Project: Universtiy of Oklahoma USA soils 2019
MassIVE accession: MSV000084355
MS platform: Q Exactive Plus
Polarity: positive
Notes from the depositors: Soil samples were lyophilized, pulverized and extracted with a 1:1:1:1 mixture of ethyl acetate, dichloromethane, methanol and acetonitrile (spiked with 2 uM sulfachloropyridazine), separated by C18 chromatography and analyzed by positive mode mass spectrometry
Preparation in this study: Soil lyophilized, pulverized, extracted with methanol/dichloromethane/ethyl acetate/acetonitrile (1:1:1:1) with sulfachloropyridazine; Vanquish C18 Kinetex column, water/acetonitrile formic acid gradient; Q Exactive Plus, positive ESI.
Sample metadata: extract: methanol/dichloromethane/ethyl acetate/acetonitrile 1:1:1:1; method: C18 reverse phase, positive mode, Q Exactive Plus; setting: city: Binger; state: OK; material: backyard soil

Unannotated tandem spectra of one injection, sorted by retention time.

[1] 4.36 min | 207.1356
56.9655 3
84.9602 5
91.0548 3
115.9641 3
123.0806 3
145.9505 3
151.1127 3
154.9570 29
163.9623 91
165.1132 6
172.9679 37
207.1359 100

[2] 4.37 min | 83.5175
53.3778 55
55.0551 69
56.0501 100
76.6301 55

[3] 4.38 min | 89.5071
61.0290 18
70.0655 3
72.0449 5
72.0813 100

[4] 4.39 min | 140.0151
56.9655 28
57.9354 3
74.0969 100
114.0888 8
116.9659 7
116.9733 10

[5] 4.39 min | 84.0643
56.0502 100
57.0706 2
67.0548 3

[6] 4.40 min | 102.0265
56.9655 100
70.0130 13
79.0184 52
88.0235 22

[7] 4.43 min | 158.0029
56.9656 6
78.9976 25
97.0079 71
106.9922 63
112.0757 4
112.1118 4
115.0468 4
120.0237 9
125.0025 100
130.0080 13
148.0184 14
158.0027 3

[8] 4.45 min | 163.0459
80.9456 11
84.9602 5
98.9560 3
105.0338 31
116.9663 21
122.0191 6
138.0344 6
139.9821 35
140.0298 100
163.0458 51

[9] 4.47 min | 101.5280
56.9655 100
70.0131 18
79.0183 51
88.0235 16

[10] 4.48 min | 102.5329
56.9655 100
70.0131 11
79.0184 38
88.0235 22

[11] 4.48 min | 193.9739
58.0658 27
107.0494 20
135.0440 100

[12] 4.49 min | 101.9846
56.9655 100
70.0131 13
79.0184 56
88.0235 25

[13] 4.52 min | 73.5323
54.4072 6
55.0550 7
56.0502 100
57.0342 37
57.0705 8
62.9684 6

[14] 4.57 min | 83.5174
56.0501 100
60.1080 15

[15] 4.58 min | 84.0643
55.0549 2
56.0502 100
67.0547 3

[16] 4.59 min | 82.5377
55.0550 100
56.0501 35
56.9654 23

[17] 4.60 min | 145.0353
60.9871 5
62.9297 2
78.9976 7
84.9602 3
97.0079 11
104.0088 4
121.9663 4
122.0193 100
145.0352 12

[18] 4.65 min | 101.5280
56.9655 100
70.0131 18
79.0183 52
88.0235 15

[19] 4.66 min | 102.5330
56.9655 100
70.0131 13
79.0184 42
88.0236 23

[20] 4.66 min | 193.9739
58.0658 27
107.0493 18
135.0440 100
176.0704 2

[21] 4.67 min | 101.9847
56.9655 100
70.0132 13
79.0184 54
88.0235 22

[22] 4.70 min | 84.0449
56.0502 23
84.0448 100

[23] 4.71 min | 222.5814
54.0345 8
56.9655 21
84.9964 3
103.0069 11
121.0173 5
125.9863 3
158.9698 6
163.0178 4
170.0123 4
171.9917 3
174.9846 4
176.9805 100
181.9858 8
184.0277 7
188.0230 12
194.9912 13
199.9964 78
202.0387 15

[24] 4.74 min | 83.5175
54.0334 14
56.0502 100
56.9510 12

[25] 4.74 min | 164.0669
56.9656 3
72.9377 2
82.0142 16
84.9599 3
100.0247 100
102.0918 3
117.9661 2
118.0351 26
123.0402 18
140.0300 3
140.9820 8
141.0247 35
141.0508 4
164.0690 3

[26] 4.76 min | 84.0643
56.0502 100

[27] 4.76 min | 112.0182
56.9655 35
61.0402 11
68.0080 25
77.0133 94
86.0185 22
89.0022 100
98.0077 46
108.9660 5

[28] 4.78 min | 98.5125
56.9655 100
70.0658 2

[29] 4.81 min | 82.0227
56.9655 100
79.0183 5

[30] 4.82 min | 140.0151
56.9655 36
57.9356 3
74.0969 100
114.0890 9
116.9652 4
116.9720 11

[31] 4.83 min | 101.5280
56.9655 100
70.0131 19
79.0183 50
88.0235 16

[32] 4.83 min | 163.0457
80.9456 8
84.9601 6
98.9558 3
105.0339 5
116.9663 13
122.0193 7
138.0341 8
139.9820 25
140.0297 100
163.0457 57

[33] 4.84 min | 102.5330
56.9655 100
70.0131 12
79.0183 39
88.0235 19

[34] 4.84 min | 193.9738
58.0658 26
107.0493 17
135.0440 100
176.0704 2

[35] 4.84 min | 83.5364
50.2061 17
54.0761 17
56.0501 100
71.1829 16
71.7715 29
77.4990 16

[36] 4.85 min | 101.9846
56.9655 100
70.0131 10
79.0184 56
88.0235 23

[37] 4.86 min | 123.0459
56.9656 100
79.0184 81
80.0500 69
88.0235 69
95.0496 26
100.0246 74

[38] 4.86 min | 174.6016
56.9655 18
58.9612 20
84.9601 100
92.9499 38
99.9874 19
102.9707 18
110.9604 8
113.9637 22
117.9976 9
122.0195 23
125.9863 10
130.9974 8
141.9583 17
148.0879 16
150.0139 10
151.0178 15
159.9689 11
163.0932 12

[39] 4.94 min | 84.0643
56.0502 100
67.0548 4
69.0581 3
74.9652 2

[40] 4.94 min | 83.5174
56.0501 100
57.9145 20

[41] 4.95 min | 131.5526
60.9872 4
69.0704 3
78.9975 5
80.9931 4
86.0968 51
97.0079 12
99.0035 52
104.0085 4
122.0192 100

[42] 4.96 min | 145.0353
60.9871 4
62.9297 3
78.9975 8
97.0079 11
104.0089 3
121.9662 5
122.0193 100
145.0351 11

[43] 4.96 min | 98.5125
56.9655 100
69.9898 3
70.0657 2

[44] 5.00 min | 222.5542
56.9655 8
82.9955 2
97.9916 3
158.9695 6
174.9848 4
176.9804 100
181.9854 9
194.9910 15
199.9964 78

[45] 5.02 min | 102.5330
56.9655 100
70.0132 11
79.0184 45
88.0235 21

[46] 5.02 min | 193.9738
58.0658 24
107.0493 18
135.0440 100
170.9575 2
176.0702 2

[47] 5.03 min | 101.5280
56.9654 100
59.0610 2
70.0131 17
79.0183 51
88.0235 15

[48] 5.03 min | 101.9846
56.9655 100
70.0130 15
79.0183 49
88.0235 25

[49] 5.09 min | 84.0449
56.0502 23
84.0449 100

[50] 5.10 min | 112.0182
55.0585 5
56.9655 60
61.0402 9
68.0083 43
77.0134 100
86.0185 31
89.0024 73
98.0077 52

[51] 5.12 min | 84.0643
56.0502 100
67.0548 3
73.0397 3

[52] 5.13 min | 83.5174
56.0501 100
59.6496 23
64.1171 25
70.4576 21
71.7278 38

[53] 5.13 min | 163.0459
56.9655 8
57.0706 7
80.9454 7
84.9602 4
98.9557 3
105.0336 9
114.0390 4
116.9662 10
120.0571 4
122.0193 7
129.0621 11
138.0224 3
138.0340 6
139.9820 18
140.0297 100
156.0329 6
163.0457 55

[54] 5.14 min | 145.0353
60.9872 5
62.9297 2
78.9975 7
84.9602 3
97.0079 11
104.0088 3
121.9662 7
122.0193 100
140.0296 2
145.0351 14

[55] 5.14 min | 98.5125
56.9655 100

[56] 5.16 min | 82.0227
56.9655 100
57.0142 3
74.9383 3
79.0183 4

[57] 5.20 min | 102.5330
56.9655 100
70.0131 11
79.0183 36
88.0235 18

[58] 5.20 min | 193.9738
56.9654 2
58.0658 28
91.0543 4
107.0493 18
135.0440 100
152.9470 3
170.9575 2
176.0704 2
192.0325 3

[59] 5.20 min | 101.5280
56.9655 100
59.0610 2
70.0131 17
79.0183 51
88.0235 15

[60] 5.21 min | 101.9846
56.9655 100
70.0132 12
79.0184 47
88.0235 23

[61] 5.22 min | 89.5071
61.0290 15
70.0656 5
72.0450 12
72.0813 100

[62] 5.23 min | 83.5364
56.0501 100
70.6577 22

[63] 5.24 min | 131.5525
60.9871 3
69.0707 3
78.9975 5
80.9930 4
86.0968 61
97.0080 14
99.0036 49
104.0087 4
122.0193 100

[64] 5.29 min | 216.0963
56.9656 13
57.0706 100
84.9602 11
85.9053 3
88.9963 2
92.9011 2
92.9499 3
105.0008 2
127.1586 3
156.0429 3
157.0256 5
165.0491 3
193.0176 16
193.0800 3
211.0273 5

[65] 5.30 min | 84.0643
54.0557 3
56.0502 100
67.0548 3

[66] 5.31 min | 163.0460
80.9456 7
84.9601 5
105.0335 7
116.9665 10
122.0193 8
138.0339 7
139.9820 19
140.0298 100
163.0458 54

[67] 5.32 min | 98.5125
56.9655 100

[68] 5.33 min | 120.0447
56.0501 8
74.0606 9
97.0076 5
102.0917 100
120.0444 19

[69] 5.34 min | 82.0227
56.9655 100
67.0425 3
79.0182 5

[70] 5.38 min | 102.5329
56.9655 100
70.0133 14
79.0184 39
88.0236 23

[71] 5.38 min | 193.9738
56.9655 6
58.0658 25
107.0493 20
135.0441 100
151.0627 9
152.9471 4
166.0865 9
170.9579 7
179.0938 5

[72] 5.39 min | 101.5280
56.9655 100
59.0610 2
70.0131 17
79.0184 50
88.0236 16

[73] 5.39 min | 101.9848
56.9655 100
70.0131 15
79.0184 53
88.0235 25

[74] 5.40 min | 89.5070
61.0263 4
61.0292 19
72.0450 9
72.0813 100
